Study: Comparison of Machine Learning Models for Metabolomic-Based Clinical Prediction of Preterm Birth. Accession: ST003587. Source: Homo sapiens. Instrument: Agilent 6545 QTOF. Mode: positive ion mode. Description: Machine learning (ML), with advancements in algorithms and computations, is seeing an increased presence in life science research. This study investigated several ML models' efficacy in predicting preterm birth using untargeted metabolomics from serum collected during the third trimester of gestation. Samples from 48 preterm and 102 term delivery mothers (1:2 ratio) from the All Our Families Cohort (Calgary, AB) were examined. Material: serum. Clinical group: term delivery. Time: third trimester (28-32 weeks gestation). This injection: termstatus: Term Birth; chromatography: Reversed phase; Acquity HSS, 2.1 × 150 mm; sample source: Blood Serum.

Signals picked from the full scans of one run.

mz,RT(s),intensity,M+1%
176.029,80,1.4e3,-
234.999,80,1.3e3,-
193.973,80,1.7e3,-
242.138,80,1.1e3,-
244.993,81,3.2e3,-
213.036,82,1.9e3,-
176.065,82,1.5e3,-
215.068,84,2.4e3,-
209.059,84,9.6e2,-
269.053,85,1.7e3,-
165.062,86,1.1e3,-
137.019,86,1.1e3,-
201.073,86,2.1e3,-
244.081,86,1.0e3,-
86.517,87,1.6e3,-
188.000,87,1.4e3,-
117.054,87,1.0e3,-
143.117,88,1.2e3,-
219.017,88,1.2e3,-
226.067,88,1.0e3,-
146.117,88,9.3e2,-
157.083,88,5.8e3,-
228.083,88,2.3e3,-
224.127,89,1.3e3,21
215.088,89,4.6e3,-
203.079,89,1.3e3,-
249.027,90,1.3e3,-
327.190,90,2.1e3,-
162.997,90,1.3e3,-
213.123,90,3.2e3,13
243.083,91,5.2e3,-
176.029,91,1.7e3,-
229.068,92,3.8e3,-
228.123,92,9.6e2,-
316.135,92,5.3e3,14
291.069,92,3.5e3,13
250.104,92,5.6e3,11
154.084,92,3.6e3,-
282.190,93,1.9e3,-
232.026,93,1.2e3,-
